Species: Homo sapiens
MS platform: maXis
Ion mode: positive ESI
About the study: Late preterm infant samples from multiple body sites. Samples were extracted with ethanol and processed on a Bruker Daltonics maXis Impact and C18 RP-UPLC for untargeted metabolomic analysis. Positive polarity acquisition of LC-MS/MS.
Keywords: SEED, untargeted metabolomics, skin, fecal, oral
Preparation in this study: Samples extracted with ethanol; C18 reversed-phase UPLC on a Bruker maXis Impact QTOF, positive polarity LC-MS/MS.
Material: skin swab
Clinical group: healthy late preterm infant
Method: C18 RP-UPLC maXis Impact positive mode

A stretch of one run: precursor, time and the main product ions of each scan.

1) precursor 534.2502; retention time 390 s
strong (>30%): 531.378 149.062
medium (5-30%): 532.384 532.336 531.307 337.116 193.092 150.066 113.063

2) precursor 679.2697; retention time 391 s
strong (>30%): 365.146 337.113
medium (5-30%): 677.442 366.147 338.115
weak (<5%): 677.349 367.150 363.226 335.224 109.103

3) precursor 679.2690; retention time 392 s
strong (>30%): 365.146 337.114
medium (5-30%): 366.149 338.118
weak (<5%): 677.358 367.150 353.207 339.120 337.243 335.198

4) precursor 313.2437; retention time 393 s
strong (>30%): 149.064 105.036
medium (5-30%): 313.242 150.066
weak (<5%): 215.027 149.015 109.102 107.087

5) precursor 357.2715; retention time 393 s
strong (>30%): 357.270 163.079 105.036
medium (5-30%): 355.291
weak (<5%): 215.023 164.081 149.064

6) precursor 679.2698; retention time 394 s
strong (>30%): 365.145 337.114
medium (5-30%): 366.149 353.210 338.117 335.200
weak (<5%): 677.356 659.343 367.150 339.121

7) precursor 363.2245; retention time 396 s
strong (>30%): 215.028 163.079 105.036
medium (5-30%): 361.242 359.089 243.103 164.083 106.039

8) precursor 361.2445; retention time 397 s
strong (>30%): 163.079 105.035
medium (5-30%): 361.245 215.029 164.083 106.038
weak (<5%): 359.279 107.088 77.041

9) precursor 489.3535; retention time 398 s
strong (>30%): 489.352
medium (5-30%): 487.344 487.319 419.187 105.036
weak (<5%): 487.283

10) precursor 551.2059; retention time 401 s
strong (>30%): 149.064
medium (5-30%): 193.092 150.067 105.036
weak (<5%): 549.386 549.363 549.316 548.389 333.103 163.081

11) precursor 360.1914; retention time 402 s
strong (>30%): 163.080 105.036
medium (5-30%): 215.030 197.019 164.083
weak (<5%): 216.035 179.008 106.040 95.051

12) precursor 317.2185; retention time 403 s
strong (>30%): 149.064 105.036
medium (5-30%): 150.067
weak (<5%): 215.030 106.039 95.052

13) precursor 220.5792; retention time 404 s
strong (>30%): 215.029 197.018 179.007 105.037
medium (5-30%): 216.031 169.000 160.995 150.989 95.050 77.041

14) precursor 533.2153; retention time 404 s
strong (>30%): 521.161 503.152 399.123 362.137 301.117 163.080 105.036
medium (5-30%): 504.154 381.114 215.030

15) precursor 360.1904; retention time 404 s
strong (>30%): 163.080 105.036
medium (5-30%): 215.029 197.019 164.083 106.038
weak (<5%): 255.063 179.007 160.995 95.051

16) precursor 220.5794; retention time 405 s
strong (>30%): 215.029 197.018 179.006 105.036
medium (5-30%): 198.022 168.999 160.995 150.988 106.039 95.051

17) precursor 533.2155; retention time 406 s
strong (>30%): 503.151 399.122 362.138 301.119 163.080 105.036
medium (5-30%): 521.163 504.155 400.124 215.028

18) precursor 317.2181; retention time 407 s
strong (>30%): 149.064 105.036
medium (5-30%): 317.217 150.067
weak (<5%): 106.039

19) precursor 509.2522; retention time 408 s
strong (>30%): 503.154 399.123 362.138 301.118 163.080 105.036
medium (5-30%): 504.157 381.114 215.029 164.084

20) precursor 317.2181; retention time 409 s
strong (>30%): 149.063 105.036
medium (5-30%): 317.217 150.068
weak (<5%): 106.039

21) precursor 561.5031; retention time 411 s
strong (>30%): 561.504
medium (5-30%): 559.392 543.494 463.395 419.403 405.385 321.290 307.273 293.256 95.086

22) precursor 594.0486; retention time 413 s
strong (>30%): 495.270 451.241 407.212 291.242 247.213 177.119 166.094 144.082 133.090 89.062

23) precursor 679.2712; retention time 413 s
strong (>30%): 365.147 337.115
medium (5-30%): 366.150 338.118
weak (<5%): 677.463 367.154 355.225 337.215 247.214 133.089

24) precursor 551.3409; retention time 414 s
strong (>30%): 551.338 549.668 549.331
medium (5-30%): 495.271 451.242 407.215 247.213 133.089 121.069 89.061

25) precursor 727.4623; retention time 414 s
strong (>30%): 727.455
medium (5-30%): 247.213 133.089
weak (<5%): 725.458 724.954 724.448 291.240 177.117 144.081 89.062

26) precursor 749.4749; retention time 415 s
strong (>30%): 749.471
medium (5-30%): 746.970 133.090
weak (<5%): 747.477 746.463 291.242 247.212 177.118 166.096 89.062

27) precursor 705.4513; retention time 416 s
strong (>30%): 705.444 365.148
medium (5-30%): 366.151
weak (<5%): 702.936 702.434 367.154 247.213 177.118 163.080 133.090

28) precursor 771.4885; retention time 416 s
strong (>30%): 771.486
medium (5-30%): 177.118 144.081 133.090
weak (<5%): 769.500 768.979 768.477 291.242 247.214 89.061

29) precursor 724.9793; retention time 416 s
strong (>30%): 451.244 365.148 291.242 247.214 177.119 166.095 144.081 133.090 89.062
medium (5-30%): 165.095

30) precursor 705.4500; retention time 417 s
strong (>30%): 705.447
medium (5-30%): 702.438 365.150 133.090
weak (<5%): 702.939 366.154 291.243 247.214 177.119 121.069

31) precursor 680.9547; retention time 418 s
strong (>30%): 365.149 337.117 133.090
medium (5-30%): 407.219 366.153 291.243 247.215 177.119 166.096 89.062

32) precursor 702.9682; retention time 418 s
strong (>30%): 365.150 291.242 247.215 177.120 166.097 144.082 133.091 89.063
medium (5-30%): 407.218 121.069

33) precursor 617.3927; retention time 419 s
strong (>30%): 617.390
medium (5-30%): 614.381 540.026
weak (<5%): 615.383 614.882 478.007 291.241 247.215 133.090 89.062

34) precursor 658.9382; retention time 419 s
strong (>30%): 365.149 291.243 247.214 177.120 144.081 133.090 121.068 89.062
medium (5-30%): 451.250 407.213

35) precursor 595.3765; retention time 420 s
strong (>30%): 595.374
medium (5-30%): 592.866 592.362 133.090
weak (<5%): 593.366 451.245 247.214 177.119 121.068 89.062

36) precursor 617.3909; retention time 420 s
strong (>30%): 617.389
medium (5-30%): 614.380 540.023 319.235
weak (<5%): 615.380 614.882 558.036 478.004 247.212 133.090

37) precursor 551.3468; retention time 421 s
strong (>30%): 551.347
medium (5-30%): 549.343 548.340
weak (<5%): 549.674 548.843 407.217 247.213 177.118 133.091 121.069

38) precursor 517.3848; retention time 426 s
strong (>30%): 517.386
weak (<5%): 515.376 515.332 495.278 451.240 407.216 177.115 147.083 133.091 89.061

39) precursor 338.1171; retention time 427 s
strong (>30%): 337.114
medium (5-30%): 338.119

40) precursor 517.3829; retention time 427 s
strong (>30%): 517.385
weak (<5%): 515.361 494.323 247.212 240.118 133.090 121.107 89.058 87.046 85.104

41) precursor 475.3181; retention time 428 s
strong (>30%): 475.318 473.358
medium (5-30%): 472.312
weak (<5%): 472.813 427.332 207.062 133.088 89.061

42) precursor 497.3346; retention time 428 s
strong (>30%): 497.332
medium (5-30%): 494.824 494.323 133.087
weak (<5%): 495.320 371.218 241.223 177.117 144.079 89.062

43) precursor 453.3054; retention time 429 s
strong (>30%): 453.305 450.297
medium (5-30%): 451.306 450.795 241.224 133.090 89.062
weak (<5%): 428.280 251.086 207.058

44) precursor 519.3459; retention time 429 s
strong (>30%): 519.346 517.385
medium (5-30%): 516.337
weak (<5%): 516.838 494.320 337.118 177.118 144.080 133.089 89.061

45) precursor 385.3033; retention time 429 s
strong (>30%): 385.303
weak (<5%): 362.244 251.086 233.075 207.060

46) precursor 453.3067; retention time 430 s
strong (>30%): 453.305
medium (5-30%): 451.303 450.801 450.293 133.089
weak (<5%): 428.785 428.279 371.227 251.087 241.225

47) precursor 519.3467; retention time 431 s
strong (>30%): 519.346 517.387
medium (5-30%): 516.838 516.337
weak (<5%): 353.212 177.117 166.093 144.079 133.089 89.063

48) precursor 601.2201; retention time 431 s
strong (>30%): 601.221
medium (5-30%): 479.181 381.105 233.084
weak (<5%): 599.374 480.182 382.110 261.117 234.086 133.090

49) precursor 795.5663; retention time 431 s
strong (>30%): 795.566
weak (<5%): 793.544 133.090

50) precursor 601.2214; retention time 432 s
strong (>30%): 601.221
medium (5-30%): 479.179 381.106 233.085
weak (<5%): 599.377 480.184 409.133 382.108 177.116 133.088

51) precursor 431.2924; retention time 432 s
strong (>30%): 431.291 429.332
medium (5-30%): 428.784 428.284
weak (<5%): 371.217 277.103 251.086 189.049 177.118 133.089

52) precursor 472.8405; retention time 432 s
strong (>30%): 450.300 427.328 375.214 289.170 277.097 251.090 177.114 149.064 133.089 89.060

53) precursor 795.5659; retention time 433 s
strong (>30%): 795.567
weak (<5%): 793.553 133.088

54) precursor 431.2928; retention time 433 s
strong (>30%): 431.293 429.331 428.283
medium (5-30%): 428.785 89.062
weak (<5%): 406.267 277.103 251.088 233.076 207.061

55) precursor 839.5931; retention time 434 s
strong (>30%): 839.593
weak (<5%): 837.575 836.645 133.090

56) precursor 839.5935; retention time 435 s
strong (>30%): 839.594
weak (<5%): 837.573 836.647 133.089

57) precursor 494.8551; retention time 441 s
strong (>30%): 493.333 472.817 472.310 331.177 207.060 177.117 166.097 133.089 89.062
medium (5-30%): 295.237

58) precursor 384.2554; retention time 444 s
strong (>30%): 384.257
medium (5-30%): 362.740 362.243 321.133 277.105 251.087 249.122 233.077 207.062 161.068

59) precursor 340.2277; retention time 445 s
strong (>30%): 340.228
medium (5-30%): 321.131 318.215 277.100 251.087 233.076 227.112 207.061 163.080 105.036

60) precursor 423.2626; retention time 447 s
strong (>30%): 180.995 162.983 152.999
medium (5-30%): 199.006 181.998 134.988
weak (<5%): 255.069 237.059 163.987 154.003

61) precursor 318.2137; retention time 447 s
strong (>30%): 318.214 251.088 149.064
medium (5-30%): 296.201 277.104 233.076 207.060 181.044 161.069 150.064

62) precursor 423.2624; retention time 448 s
strong (>30%): 180.995 162.983 152.999
medium (5-30%): 199.006 134.988
weak (<5%): 311.132 237.059 181.998 163.988 154.002

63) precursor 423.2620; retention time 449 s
strong (>30%): 180.994 162.983 152.999
medium (5-30%): 199.005 134.988
weak (<5%): 237.058 181.997 154.002 133.088 89.061

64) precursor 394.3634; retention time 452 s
strong (>30%): 195.128 157.108 151.098 134.093 133.090 89.060 85.103

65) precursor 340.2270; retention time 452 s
strong (>30%): 340.227 251.087
medium (5-30%): 318.214 298.281 277.102 233.075 163.079 163.032 161.070 105.035

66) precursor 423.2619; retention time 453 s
strong (>30%): 180.994 162.983 152.998
medium (5-30%): 237.058 199.005 181.998 134.987
weak (<5%): 163.984 133.088 89.061

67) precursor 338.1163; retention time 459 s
strong (>30%): 338.115 277.105 251.087
medium (5-30%): 318.719 318.219 207.059

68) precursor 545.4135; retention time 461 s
strong (>30%): 545.415
weak (<5%): 543.396 543.354 487.380 337.113 245.147

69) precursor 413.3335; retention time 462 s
strong (>30%): 413.334
weak (<5%): 355.291 275.197

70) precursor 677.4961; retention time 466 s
strong (>30%): 677.497 365.144
medium (5-30%): 366.148 337.111
weak (<5%): 675.461 675.375 674.450 631.400 365.082 338.117

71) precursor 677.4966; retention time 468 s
strong (>30%): 677.496 365.144 337.112
medium (5-30%): 366.148 338.115
weak (<5%): 675.428 674.471 631.399 367.158 361.282

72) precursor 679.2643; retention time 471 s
strong (>30%): 677.497 365.145 337.113
medium (5-30%): 366.147 338.117
weak (<5%): 677.315 676.457 395.365 367.156 347.225

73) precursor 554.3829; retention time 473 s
strong (>30%): 554.385
medium (5-30%): 552.382 551.381
weak (<5%): 338.121 313.277 133.088

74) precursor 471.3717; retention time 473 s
strong (>30%): 471.375
medium (5-30%): 469.371 454.354 453.341
weak (<5%): 337.120

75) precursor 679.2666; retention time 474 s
strong (>30%): 677.497 365.145 337.113
medium (5-30%): 366.149 338.115
weak (<5%): 677.388 367.148 339.111 223.015

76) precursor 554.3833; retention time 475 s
strong (>30%): 554.383
medium (5-30%): 552.363 551.395
weak (<5%): 551.324 135.123

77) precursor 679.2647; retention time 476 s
strong (>30%): 677.497 365.145 337.112
medium (5-30%): 366.147 338.117
weak (<5%): 677.272 367.156 366.114 365.073 243.103

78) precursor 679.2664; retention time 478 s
strong (>30%): 677.496 365.144 337.112
medium (5-30%): 366.145 338.114
weak (<5%): 367.148 243.104

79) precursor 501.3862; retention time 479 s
strong (>30%): 501.387
weak (<5%): 499.383 499.331

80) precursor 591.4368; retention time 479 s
strong (>30%): 589.440 412.374 411.371
medium (5-30%): 413.378
weak (<5%): 430.381 429.379 411.293 393.356 337.120 157.107

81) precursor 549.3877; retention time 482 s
strong (>30%): 549.388 546.420
medium (5-30%): 547.407 547.369 338.117 337.112

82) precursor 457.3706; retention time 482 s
strong (>30%): 455.362 421.357
medium (5-30%): 440.367 439.370 438.352 437.351 422.358 265.203 187.150 149.064

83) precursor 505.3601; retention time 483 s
strong (>30%): 505.360 502.387
medium (5-30%): 503.391
weak (<5%): 503.289

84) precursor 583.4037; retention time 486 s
strong (>30%): 583.408
medium (5-30%): 581.347
weak (<5%): 581.389 580.398 580.360 483.376 267.159 227.133

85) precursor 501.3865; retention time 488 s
strong (>30%): 501.386
medium (5-30%): 499.385
weak (<5%): 499.332

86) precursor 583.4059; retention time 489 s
strong (>30%): 583.406
weak (<5%): 581.413 267.159

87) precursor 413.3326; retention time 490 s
strong (>30%): 413.333
medium (5-30%): 396.429 366.421

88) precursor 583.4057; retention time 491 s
strong (>30%): 583.404
medium (5-30%): 581.385 558.035 265.006 264.004 262.999 244.991 235.000 189.115 180.992

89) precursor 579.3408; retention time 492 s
strong (>30%): 263.000 235.005 180.994
medium (5-30%): 319.064 264.004 244.989 237.057 219.010 216.995 162.982

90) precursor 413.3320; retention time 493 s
strong (>30%): 413.332
medium (5-30%): 396.430 378.408 224.101 149.060

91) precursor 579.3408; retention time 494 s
strong (>30%): 263.000 235.005 180.993
medium (5-30%): 319.064 264.004 244.991 237.058 219.010 216.994 199.005

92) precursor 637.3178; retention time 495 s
strong (>30%): 637.318 582.259 581.254 393.094
medium (5-30%): 526.194 525.190 394.097 337.030 147.119
weak (<5%): 469.127

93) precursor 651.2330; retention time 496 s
strong (>30%): 337.111
medium (5-30%): 637.317 581.254 338.115
weak (<5%): 649.439 638.325 582.258 525.198 339.116 337.029

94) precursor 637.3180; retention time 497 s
strong (>30%): 637.317 582.257 581.254 525.191 393.094
medium (5-30%): 583.260 526.195 394.098 337.030 147.120

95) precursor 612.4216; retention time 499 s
strong (>30%): 612.426
medium (5-30%): 610.424 609.425 317.178 269.140
weak (<5%): 609.389 315.101 305.162

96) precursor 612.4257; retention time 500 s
strong (>30%): 612.425
medium (5-30%): 609.370
weak (<5%): 610.404 389.176 317.180 283.268

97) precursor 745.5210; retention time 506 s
strong (>30%): 745.523
medium (5-30%): 337.114
weak (<5%): 743.503

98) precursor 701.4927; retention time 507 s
strong (>30%): 701.495
medium (5-30%): 699.464 365.142
weak (<5%): 337.112

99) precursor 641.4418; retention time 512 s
strong (>30%): 641.445
medium (5-30%): 639.432 337.113 325.205
weak (<5%): 638.424 326.216 305.158

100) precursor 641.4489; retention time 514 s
strong (>30%): 641.446
medium (5-30%): 325.208
weak (<5%): 639.440 639.391 639.349 337.113 233.185
